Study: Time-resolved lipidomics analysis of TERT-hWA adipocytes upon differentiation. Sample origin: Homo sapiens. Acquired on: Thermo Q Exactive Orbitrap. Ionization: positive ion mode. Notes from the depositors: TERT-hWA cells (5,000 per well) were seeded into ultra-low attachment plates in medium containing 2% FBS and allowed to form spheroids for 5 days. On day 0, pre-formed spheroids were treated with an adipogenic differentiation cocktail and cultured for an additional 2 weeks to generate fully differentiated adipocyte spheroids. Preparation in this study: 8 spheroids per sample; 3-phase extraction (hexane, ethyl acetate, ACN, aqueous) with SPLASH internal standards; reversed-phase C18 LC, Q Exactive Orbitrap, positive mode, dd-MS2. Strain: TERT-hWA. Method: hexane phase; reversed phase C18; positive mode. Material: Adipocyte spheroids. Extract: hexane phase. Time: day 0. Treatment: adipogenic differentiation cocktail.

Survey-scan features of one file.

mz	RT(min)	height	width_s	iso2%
825.6960	19.80	9.1e4	37	-
893.6989	19.80	7.7e4	19	-
402.8251	19.80	5.8e4	579	-
948.8033	19.85	1.7e5	21	-
820.7398	19.85	1.4e5	56	-
768.7091	19.85	1.1e5	24	-
773.6644	19.85	7.5e4	11	-
288.2173	19.85	5.4e4	162	-
295.9428	19.85	5.1e4	45	-
381.3414	19.85	5.1e4	61	-
794.7242	19.89	1.2e5	32	-
799.6797	19.89	8.4e4	27	-
1133.7599	19.89	7.8e4	11	-
337.2352	19.89	6.6e4	539	-
408.2312	19.89	5.7e4	32	-
288.2255	19.89	4.0e4	27	-
326.2545	19.94	4.9e4	24	-
337.1627	19.94	4.9e4	21	-
927.7427	19.98	1.6e5	16	-
499.9056	19.98	8.9e4	943	-
594.6024	19.98	5.3e4	112	-
828.8109	20.02	1.6e5	624	-
295.1157	20.02	7.3e4	405	-
311.2207	20.02	5.1e4	29	-
383.1690	20.07	5.9e4	188	-
305.2523	20.07	5.9e4	167	-
352.2338	20.07	5.3e4	45	-
375.2146	20.07	5.2e4	64	-
731.5987	20.11	1.4e5	13	-
750.7947	20.11	1.1e5	1173	-
787.8425	20.11	6.0e4	303	-
311.1846	20.16	6.6e4	429	-
272.2225	20.16	5.4e4	58	-
538.1651	20.16	5.1e4	45	-
815.7840	20.20	1.6e5	16	-
808.7406	20.20	1.1e5	40	-
971.7474	20.20	1.0e5	24	-
737.5541	20.20	6.3e4	13	-
974.8149	20.25	9.2e4	155	-
860.7708	20.25	8.6e4	32	-
865.7271	20.25	5.8e4	21	-
606.7880	20.25	4.5e4	21	-
1128.8042	20.29	1.3e5	21	-
273.1391	20.29	4.9e4	32	-
945.7322	20.33	1.8e5	16	-
839.7109	20.33	8.5e4	27	-
385.2356	20.33	6.9e4	571	-
492.4421	20.33	6.2e4	85	-
306.1915	20.33	5.9e4	574	-
352.9836	20.33	5.7e4	365	-
341.1946	20.33	5.1e4	77	-
268.1548	20.33	5.1e4	48	-
402.3583	20.33	5.0e4	29	-
714.6196	20.38	1.5e5	16	-
571.4369	20.38	4.4e4	24	-
782.7244	20.42	1.3e5	40	-
339.1420	20.42	8.5e4	424	-
787.6798	20.42	8.0e4	37	-
809.7432	20.42	6.0e4	24	-
285.2428	20.42	5.3e4	42	-
276.2175	20.42	5.2e4	170	-
278.2695	20.47	6.0e4	362	-
377.2690	20.47	4.2e4	19	-
635.8805	20.51	6.7e4	56	-
919.7152	20.51	6.3e4	11	-
427.8473	20.51	5.0e4	45	-
838.8396	20.56	1.4e5	933	-
921.7313	20.56	1.3e5	16	-
272.2225	20.56	5.6e4	99	-
271.1895	20.60	6.5e4	539	-
1032.7741	20.60	6.1e4	64	-
300.1808	20.60	5.6e4	24	-
377.3269	20.64	5.9e4	263	-
604.7907	20.64	5.7e4	77	-
407.2797	20.64	4.7e4	16	-
812.7723	20.69	2.1e5	13	-
933.8462	20.69	1.8e5	11	-
1038.7167	20.69	1.7e5	13	-
762.8212	20.69	8.3e4	754	-
835.6744	20.69	7.4e4	11	-
319.2845	20.69	5.8e4	50	-
300.2170	20.69	5.3e4	24	-
827.7871	20.73	2.1e5	16	-
970.7271	20.73	2.0e5	16	-
892.7133	20.73	1.7e5	16	-
834.8356	20.73	1.5e5	19	-
1112.9064	20.73	1.0e5	16	-
694.8332	20.73	1.0e5	946	-
903.8140	20.73	9.7e4	21	-
261.1314	20.73	7.5e4	537	-
832.7414	20.73	6.7e4	11	-
278.1318	20.73	5.9e4	258	-
352.2334	20.73	5.6e4	27	-
895.7155	20.78	1.3e5	40	-
1186.8790	20.78	1.1e5	19	-
283.1754	20.78	7.0e4	24	-
760.8233	20.82	2.3e5	1067	-
702.5373	20.82	5.1e4	134	-
735.5395	20.87	2.1e5	16	-
713.5585	20.87	1.1e5	16	-
